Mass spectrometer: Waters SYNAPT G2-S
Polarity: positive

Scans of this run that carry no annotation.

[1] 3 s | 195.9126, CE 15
115.9436 42
117.0004 38
121.9937 47
123.0814 26
128.0099 38
136.9308 36
139.9648 47
157.9587 66
162.9061 36
171.8886 100
174.8124 57
174.8815 57
179.1428 34
191.0001 49

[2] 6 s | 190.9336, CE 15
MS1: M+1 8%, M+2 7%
131.9581 91
178.0266 95
178.1045 100

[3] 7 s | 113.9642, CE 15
107.0549 45
112.1302 88
112.2511 100

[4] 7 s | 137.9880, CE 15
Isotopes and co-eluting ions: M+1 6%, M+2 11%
107.1383 84
124.9322 100

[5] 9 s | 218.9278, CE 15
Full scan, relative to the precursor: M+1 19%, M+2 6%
118.9189 27
132.0571 35
132.9055 100
133.9491 40
154.9413 37
157.8915 26
165.2103 35
165.9346 28

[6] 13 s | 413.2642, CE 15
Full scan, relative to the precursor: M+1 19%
222.8944 47
234.8693 72
249.8369 52
264.7957 40
270.8366 29
274.8252 40
290.8494 59
293.8245 26
301.1404 45
302.1447 53
303.8696 45
309.8416 40
322.7533 60
339.8215 36
353.7538 33
355.8308 38
357.7961 41
413.2659 100

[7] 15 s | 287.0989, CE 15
113.9898 17
114.0744 24
123.9199 20
131.0765 18
137.1521 17
138.1247 20
148.9233 18
149.9061 17
166.8741 18
166.9306 23
191.9263 45
192.8681 21
209.8735 100
210.8739 21
223.1913 24
227.8850 20
228.8860 65
240.0586 20
249.8698 19
250.1870 22
250.9032 43
271.0669 36

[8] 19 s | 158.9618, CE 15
100.9664 61
102.7254 77
108.7876 61
115.2180 100
119.0474 83
127.3781 83
141.4503 91
143.4602 61
146.4848 83

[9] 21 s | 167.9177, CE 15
112.9573 76
141.0716 100

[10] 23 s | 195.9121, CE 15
103.0660 61
107.0789 73
128.8772 45
136.0470 85
138.9500 100
142.1540 52
148.8412 45
150.8848 42
150.9198 67
151.0997 61
153.0723 58
156.0659 45
169.1376 67
176.9191 45

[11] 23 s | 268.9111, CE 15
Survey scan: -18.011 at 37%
107.9646 27
109.9800 26
133.1155 27
144.9654 27
148.9181 20
149.9070 20
156.8870 91
157.8905 22
158.8119 30
166.9324 30
173.8686 19
174.1569 32
187.8795 20
192.2313 28
197.1383 31
198.9307 22
210.8835 100
224.0574 36
228.8907 19
236.8506 22
251.9114 58
264.2292 20

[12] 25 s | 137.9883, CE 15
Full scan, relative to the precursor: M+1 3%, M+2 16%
100.9567 100
109.0761 69
125.5768 48

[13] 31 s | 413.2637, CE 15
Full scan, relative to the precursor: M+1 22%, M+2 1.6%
104.9111 24
115.0470 33
128.8663 24
156.0428 23
167.9158 32
204.7627 39
219.0222 26
221.9167 31
247.8388 42
249.8344 30
264.7992 100
265.8082 31
267.8523 35
289.9741 25
311.8422 37
315.9772 48
328.8076 25
353.7657 27
393.1268 33
393.1646 40
397.7849 28
413.2587 34

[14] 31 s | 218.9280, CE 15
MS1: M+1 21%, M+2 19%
106.1190 26
116.9322 32
118.9214 100
118.9653 22
124.9786 40
132.9030 28
134.8907 22
135.8711 31
135.9450 28
136.9284 31
143.0738 23
147.0790 32
153.0617 26
153.9847 60
158.9314 29
162.1396 32

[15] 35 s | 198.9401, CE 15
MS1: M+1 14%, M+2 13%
108.9624 17
112.9235 41
112.9766 21
114.9557 60
127.0861 18
130.9313 30
131.1689 31
136.9223 21
136.9947 17
140.9155 69
140.9205 26
141.0482 23
142.9123 28
142.9530 19
156.9646 50
158.9302 100
170.0269 25
171.0773 30
171.1187 19
176.9025 21
182.9380 25
190.9329 43

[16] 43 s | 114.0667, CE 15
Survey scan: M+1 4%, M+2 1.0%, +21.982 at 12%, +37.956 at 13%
101.0725 3
102.0085 2
102.1216 4
102.8672 3
103.0102 2
103.9660 2
104.9219 2
104.9782 7
105.0628 2
105.1067 3
105.8564 3
105.9648 4
106.9420 2
106.9954 7
107.0129 3
108.8788 2
108.9079 3
110.9006 4
110.9399 5
111.8740 3
112.0027 3
114.0675 100

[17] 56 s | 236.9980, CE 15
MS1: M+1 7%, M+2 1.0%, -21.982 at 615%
104.0711 100
124.9910 31
127.9748 41
130.0492 31
132.0435 32
132.9874 31
134.0943 29
134.8921 68
136.0546 26
136.9310 65
138.0007 31
146.0690 72
152.0338 71
154.0503 41
161.1225 85
165.0581 34
168.9254 38
180.9500 28
190.9215 38
192.0623 29
193.1050 46
219.0790 32

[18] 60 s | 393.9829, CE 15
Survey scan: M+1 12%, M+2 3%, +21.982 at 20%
112.9702 21
114.0670 35
114.9478 52
117.9299 24
125.1352 18
127.9599 35
128.9588 16
142.1042 17
151.9918 19
154.0859 32
157.9680 26
161.9838 41
170.9983 18
173.9622 46
201.9550 100
210.9840 16
223.1656 18
242.9838 19
304.2216 25
305.0260 17
335.7699 17
352.0610 21

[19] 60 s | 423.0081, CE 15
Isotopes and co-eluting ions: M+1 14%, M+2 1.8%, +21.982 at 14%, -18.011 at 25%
106.9805 16
108.0444 7
113.9631 5
124.9913 100
127.0396 7
136.9306 11
137.9880 7
142.0334 7
149.9892 7
150.9721 10
170.0338 6
186.9926 8
194.9587 6
194.9866 6
202.9990 10
205.0250 5
213.0370 8
224.0367 8
230.9766 6
230.9829 12
243.0077 8
252.9706 5

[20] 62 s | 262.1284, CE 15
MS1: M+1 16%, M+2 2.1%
111.0551 24
111.9543 19
115.9704 55
120.0801 24
129.0452 24
131.9480 24
136.0777 44
136.9298 27
142.9393 22
147.0535 48
147.9967 24
149.0705 77
154.0478 71
158.0260 41
185.0462 30
199.9889 55
216.0349 37
219.0681 23
229.0117 20
241.2461 29
245.2242 28
262.1284 100

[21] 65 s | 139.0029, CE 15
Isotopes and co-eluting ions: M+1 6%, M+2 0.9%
115.0551 100

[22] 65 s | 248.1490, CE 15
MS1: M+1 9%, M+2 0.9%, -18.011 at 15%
100.0238 40
102.0420 40
112.0883 43
119.0354 58
120.0481 41
121.0523 37
129.0681 100
135.0652 38
135.0695 72
144.1037 34
148.0646 66
149.9120 37
156.0834 34
160.0649 44
162.0787 57
176.0513 39
184.0777 44
186.0280 37
188.0572 81
194.0966 31
204.1134 32
220.1297 33

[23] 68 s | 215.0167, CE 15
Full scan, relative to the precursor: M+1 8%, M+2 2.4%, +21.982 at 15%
111.0940 30
112.0750 55
112.0795 20
112.9933 13
113.0794 18
118.0530 11
118.9220 26
119.0495 16
130.0509 73
132.9072 21
136.9333 48
139.0042 59
140.0039 13
151.0881 12
157.9912 16
158.0824 100
159.0821 23
169.1310 16
170.0768 11
171.0817 15
182.0137 17
194.9407 12

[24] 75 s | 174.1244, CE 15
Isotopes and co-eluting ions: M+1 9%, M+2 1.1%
118.0645 38
118.9218 70
123.0099 36
132.0442 64
133.9265 38
141.8977 68
142.1058 30
143.0719 44
145.0734 72
148.0526 66
150.8648 52
159.0931 28
161.0429 30
162.9060 52
167.9103 72
174.1266 100

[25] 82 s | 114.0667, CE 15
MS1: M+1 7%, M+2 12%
112.6600 100
114.0658 39

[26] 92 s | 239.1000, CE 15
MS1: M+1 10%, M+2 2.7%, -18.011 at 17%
108.0441 50
113.0467 35
118.9186 29
124.0882 23
128.1082 100
129.0697 33
133.0808 27
136.0571 24
144.1014 36
149.0713 34
157.0655 30
161.0723 43
166.0957 23
168.1005 66
185.0364 29
196.0972 84
197.0981 32
197.1035 26
212.1099 28
213.1562 36
234.1007 26
239.0999 63

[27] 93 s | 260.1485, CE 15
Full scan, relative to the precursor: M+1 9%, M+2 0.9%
100.0471 28
115.0703 23
122.0686 46
124.9883 23
128.1014 48
130.0455 23
130.0674 35
131.0608 26
131.0764 24
144.1008 100
146.0236 35
147.0674 28
147.9753 28
162.0199 28
179.9491 46
202.7588 28
212.0001 41
216.1434 36
217.0339 32
218.0657 24
224.9775 28
260.1465 52

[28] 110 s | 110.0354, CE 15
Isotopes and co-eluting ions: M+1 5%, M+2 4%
110.0690 100

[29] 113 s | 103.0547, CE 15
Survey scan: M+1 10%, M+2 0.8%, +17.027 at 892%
103.0535 100

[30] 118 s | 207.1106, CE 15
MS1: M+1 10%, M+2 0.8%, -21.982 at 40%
104.0479 3
104.0521 3
105.0340 10
106.0662 3
107.0599 5
109.0762 3
119.0600 3
120.0799 3
121.0801 2
123.0928 3
126.0474 3
130.0326 2
132.0447 100
133.0485 13
149.1066 4
160.0394 34
160.0868 3
165.0539 2
179.0857 3
191.0543 3
193.0603 3
207.1110 39

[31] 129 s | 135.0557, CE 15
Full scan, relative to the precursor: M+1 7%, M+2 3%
106.0299 92
107.0614 72
118.0673 100
123.0134 39

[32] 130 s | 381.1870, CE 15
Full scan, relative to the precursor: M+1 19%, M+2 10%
110.0722 41
121.0665 51
123.0823 100
130.0849 47
150.0895 49
162.0561 41
163.1263 46
169.1005 44
175.0756 40
175.1245 41
189.0905 42
195.0329 44
203.0014 45
204.1030 50
207.0669 55
207.1015 77
207.1158 53
209.1137 50
209.1297 68
210.0903 47
252.9886 46
254.1565 55

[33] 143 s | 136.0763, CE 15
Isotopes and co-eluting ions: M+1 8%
105.3581 70
136.0767 100

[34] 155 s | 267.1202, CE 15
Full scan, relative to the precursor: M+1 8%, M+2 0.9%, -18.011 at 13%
110.0743 58
111.0736 26
121.0664 31
123.0123 31
127.0543 23
131.0842 31
137.0993 24
140.9977 28
142.9660 30
150.0672 25
151.0486 24
162.1098 35
170.0631 24
198.1498 26
203.1051 22
211.1098 24
211.1225 37
218.0088 57
221.0255 22
222.8945 22
252.7371 23
267.1176 100

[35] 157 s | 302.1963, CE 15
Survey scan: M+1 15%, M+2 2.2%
107.9855 4
118.0788 4
128.0653 5
129.0691 8
129.0755 4
133.0789 4
141.0696 6
141.0919 5
141.8769 4
144.1023 14
163.0265 4
178.0806 4
178.0875 5
184.0030 4
200.0265 5
200.0728 4
203.0703 6
210.7693 3
223.0626 5
243.1263 5
268.2070 3
302.1952 100

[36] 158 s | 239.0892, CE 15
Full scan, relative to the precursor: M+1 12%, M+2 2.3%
108.9629 20
109.0751 17
109.9831 12
111.0445 14
111.8926 12
115.0529 16
124.0033 23
141.0721 15
145.0865 16
149.9021 14
151.0779 32
154.0665 24
154.9740 15
175.1100 12
178.1306 16
178.1453 13
181.9739 15
183.1183 16
185.0259 15
197.0864 12
215.1175 18
239.0913 100

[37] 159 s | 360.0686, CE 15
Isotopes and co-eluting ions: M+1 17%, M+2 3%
167.0382 14
170.0897 10
181.0232 9
185.0699 13
185.1065 10
199.0874 33
199.1255 18
200.0945 28
213.1018 57
227.1207 35
228.1156 13
241.0743 9
241.0993 26
255.1127 64
258.0762 9
273.1237 100
274.1241 10
274.1291 9
283.1069 20
301.1146 34
302.7850 9
303.0971 9

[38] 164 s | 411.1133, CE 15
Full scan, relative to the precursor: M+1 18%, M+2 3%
114.0646 22
119.0833 25
122.0301 15
147.9860 25
154.0306 19
162.0406 27
176.0307 24
177.0246 18
182.0019 23
197.0462 16
201.0000 21
226.8272 22
234.1880 19
235.0953 100
237.1137 29
238.0898 32
254.0095 20
255.1303 15
263.7632 18
330.1755 17
332.1259 31
387.0153 25

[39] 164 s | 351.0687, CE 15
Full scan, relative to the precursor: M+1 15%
107.0478 5
128.0469 4
128.0513 11
130.0669 17
147.0119 46
147.9837 80
148.0154 11
149.9893 5
153.1304 4
160.1216 6
161.9798 9
163.0070 100
164.0101 7
165.9941 7
174.0891 4
181.0196 5
196.0757 5
208.0385 5
226.9662 6
226.9714 7
269.0234 7
311.0165 5

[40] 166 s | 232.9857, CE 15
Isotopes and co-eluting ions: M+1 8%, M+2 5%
110.0692 45
115.0564 42
120.0489 40
121.0669 85
125.9367 56
127.0563 49
128.0616 60
129.0704 47
132.0086 37
132.0901 55
134.8947 40
141.0531 37
143.0734 37
145.0628 40
145.1023 38
152.0225 38
160.0206 45
161.1311 41
171.1485 48
175.1118 100
179.0888 48
188.0675 38

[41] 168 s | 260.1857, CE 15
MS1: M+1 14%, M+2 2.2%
103.0536 35
120.0800 40
134.1014 36
143.0175 59
147.9749 58
153.0377 54
159.0131 45
160.0756 48
161.9752 41
163.1012 32
169.1029 75
171.0628 46
171.1139 52
179.9838 65
180.0318 59
184.0895 36
185.1116 46
198.0400 40
201.1126 100
204.1089 41
218.0851 39
245.0788 49

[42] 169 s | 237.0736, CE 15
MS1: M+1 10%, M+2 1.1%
106.0067 29
111.0043 23
117.8512 16
120.0668 26
121.0207 31
129.0717 19
130.0669 22
135.0571 21
149.0589 28
156.0824 23
170.0256 18
175.1129 15
179.0773 15
183.0800 16
186.8708 26
191.0861 20
200.8280 18
200.8697 17
203.9965 20
210.0564 22
216.1016 22
237.0743 100

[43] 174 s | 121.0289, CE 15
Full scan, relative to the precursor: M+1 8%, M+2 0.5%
104.0956 6
104.9917 7
106.8677 4
112.1196 5
117.1329 7
118.9452 13
121.0304 100

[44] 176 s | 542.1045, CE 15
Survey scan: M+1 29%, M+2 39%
119.0872 98
182.2260 47
189.0327 53
202.0874 86
204.0901 47
222.9876 55
248.1807 55
272.0814 82
286.1336 71
286.6958 68
302.0167 100
302.0246 49
322.9960 53
324.0030 67
329.1352 72
334.1133 47
349.2195 45
352.7745 55
358.8243 47
382.1353 47
417.1555 48
424.1282 53

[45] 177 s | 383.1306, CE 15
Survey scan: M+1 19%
116.1356 37
121.0630 17
131.0853 21
161.0617 16
186.9979 24
188.0713 35
189.0542 35
207.0962 79
207.1022 100
208.1056 41
208.1124 17
208.1347 19
209.1167 46
243.0141 15
254.1911 25
259.1694 22
262.0562 18
288.0199 22
314.1969 16
344.0397 17
358.8255 30
366.3895 21

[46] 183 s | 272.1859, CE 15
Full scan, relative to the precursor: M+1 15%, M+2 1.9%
105.0695 75
116.9311 53
124.0033 58
130.8976 51
135.0826 88
140.0648 84
144.9711 53
152.9833 65
157.0004 53
162.0234 55
167.0831 61
170.0564 58
170.0625 65
175.9951 100
176.0699 69
182.0914 63
187.0068 55
189.0218 53
193.1019 51
199.0465 61
212.0403 51
235.0784 51

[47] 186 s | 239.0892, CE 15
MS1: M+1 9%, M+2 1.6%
101.0247 34
108.1315 24
109.0739 27
111.0434 38
111.0595 25
119.0523 20
121.1041 25
126.9729 22
128.0607 47
134.0965 38
134.9149 31
140.1837 27
143.0854 21
147.8894 27
155.9304 22
159.0461 24
166.0714 25
170.0027 23
204.0591 24
211.9988 27
222.9524 32
239.0893 100

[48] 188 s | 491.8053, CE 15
141.0218 21
141.0687 48
152.1069 30
187.0775 22
187.9923 28
197.0618 37
203.0688 59
215.0681 37
227.1205 28
265.0744 25
266.1739 25
269.1274 25
271.1402 32
274.0531 30
276.2170 28
315.1180 100
316.1178 31
322.1414 23
339.1620 28
407.1857 30
428.2967 27
464.1367 26

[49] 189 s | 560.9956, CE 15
112.0857 44
115.0865 33
116.0703 59
127.0875 96
141.1029 35
144.0776 52
163.8614 39
175.1178 46
185.1650 90
201.1440 35
209.0910 33
211.1066 46
226.0821 31
250.1177 39
386.2278 35
393.4762 33
415.4895 31
450.2749 55
486.3035 37
531.6237 44
541.2897 35
543.3231 100

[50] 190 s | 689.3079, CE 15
120.0815 51
130.0648 39
136.0727 19
136.0779 30
159.0911 23
198.0699 17
333.7531 20
485.7292 22
569.6973 23
624.0767 34
641.2801 18
646.8683 32
663.4943 38
664.1020 44
666.4866 21
667.0936 18
669.7116 20
675.1899 21
676.2833 26
684.3209 20
685.3145 34
689.3149 100

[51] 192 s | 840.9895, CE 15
140.1386 50
162.1209 35
172.0562 26
176.0330 29
223.0967 27
267.0867 25
284.0895 35
307.0782 26
347.0916 29
510.2910 47
554.2272 25
624.2324 36
647.0848 46
652.6776 33
658.1675 28
677.4089 27
716.5129 27
736.6162 26
820.7253 26
832.4834 56
832.9684 36
840.9785 100

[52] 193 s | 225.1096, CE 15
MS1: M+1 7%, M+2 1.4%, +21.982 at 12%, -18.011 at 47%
101.9604 61
103.0558 47
112.0500 63
115.9489 51
119.0185 51
122.0735 78
127.9958 73
137.0575 61
137.0944 47
141.9586 51
144.0774 100
173.0971 47
179.0342 55
179.1030 47
183.1567 61
184.0535 47
184.0795 67
191.0834 55
193.0928 51
199.0171 47
208.1024 63
211.0640 73

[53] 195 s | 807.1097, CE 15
121.0269 15
167.0340 13
168.0683 13
197.0432 16
211.1459 16
274.0930 23
518.9388 14
575.3448 17
617.4488 15
626.8366 21
638.3338 17
671.3300 18
727.0289 25
727.3842 16
759.6996 48
760.0381 100
760.3638 25
760.3771 17
775.3391 15
778.9069 29
792.9160 26
793.4297 14

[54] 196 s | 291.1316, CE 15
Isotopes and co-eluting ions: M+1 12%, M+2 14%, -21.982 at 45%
101.0421 61
103.0548 31
112.0338 28
146.0605 52
151.0497 43
159.0920 27
159.1145 25
162.0312 25
163.0055 30
163.0428 27
185.1323 27
189.0220 48
193.2416 21
199.0325 34
202.0097 22
205.0139 36
209.0448 26
220.1241 33
241.0261 38
251.0240 33
272.0359 27
291.1297 100

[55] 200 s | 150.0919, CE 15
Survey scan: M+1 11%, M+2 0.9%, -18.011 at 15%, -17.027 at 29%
107.0507 50
122.0325 67
131.0715 79
137.0639 100

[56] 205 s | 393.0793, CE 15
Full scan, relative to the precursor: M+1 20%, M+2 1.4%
100.0411 40
100.0776 40
119.0189 43
140.0027 46
144.9052 47
149.0201 71
149.0964 40
150.1902 51
189.0926 49
209.0092 36
217.1407 56
239.0628 100
241.0284 41
261.0158 40
266.0247 56
273.0992 39
294.0897 40
299.0967 54
303.9008 70
311.1646 37
329.8466 40
350.1847 36

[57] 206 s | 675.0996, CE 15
103.0557 41
130.0679 49
136.0752 100
235.0582 31
341.0890 29
496.7634 31
595.4045 36
599.2728 54
612.6741 39
644.5912 27
647.0972 32
648.8217 32
652.4773 56
652.6812 32
661.2703 41
665.0649 39
665.7698 33
665.8875 33
670.1068 35
670.4965 31
671.6890 53
675.0955 51

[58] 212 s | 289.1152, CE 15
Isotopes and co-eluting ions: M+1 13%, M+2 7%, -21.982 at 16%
107.9663 21
110.9742 15
123.9623 27
131.9854 23
133.9812 100
143.9899 16
144.9959 22
145.9834 16
147.9997 21
151.9900 21
161.9761 87
162.0118 17
163.9912 87
164.0506 16
169.0662 35
182.0661 25
187.9972 25
190.0044 22
203.0654 56
206.0023 71
215.1256 20
289.1187 16

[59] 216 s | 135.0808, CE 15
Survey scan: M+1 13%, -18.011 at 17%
131.2065 100
135.0809 69

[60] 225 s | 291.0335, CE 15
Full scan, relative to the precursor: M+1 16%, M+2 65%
103.0536 79
119.0864 64
125.9775 88
128.0220 66
128.0630 56
136.0877 68
136.9345 68
137.9759 75
145.0655 81
149.9090 58
151.0445 92
152.0303 60
158.9785 100
163.0175 79
169.0653 66
174.0690 77
182.9030 60
191.9854 68
201.0789 79
206.0907 73
245.0934 60
252.8003 60

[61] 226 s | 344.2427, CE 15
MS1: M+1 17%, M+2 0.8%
105.0694 9
107.0876 9
119.0857 16
121.1025 15
123.1186 14
126.0741 8
134.0911 8
141.9142 11
144.1010 19
147.1159 14
147.1199 10
154.1328 7
165.1308 9
181.1024 18
210.7927 7
251.1351 14
266.9100 7
271.7165 9
325.0298 8
328.8916 8
329.9462 10
344.2446 100

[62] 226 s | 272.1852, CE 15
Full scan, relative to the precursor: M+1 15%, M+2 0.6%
111.0805 42
129.0908 58
130.0520 62
135.0824 43
144.0852 74
145.9144 31
151.0405 30
163.0378 48
167.0802 62
168.0779 61
170.0682 34
173.1087 33
181.0889 39
190.9999 35
193.9022 35
197.1100 46
206.8142 32
211.1143 100
220.1666 81
220.1711 44
230.1451 44
238.1802 39

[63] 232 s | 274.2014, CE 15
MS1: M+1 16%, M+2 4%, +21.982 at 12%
105.9981 54
110.0594 43
115.0550 81
119.0158 59
128.0524 71
143.0555 53
148.0526 42
149.0313 99
149.9060 69
149.9272 47
157.9912 42
163.0086 79
165.0217 59
169.0680 68
185.0020 41
189.0567 100
195.9145 63
202.0875 76
205.0504 62
214.0926 43
215.1116 100
274.2027 49
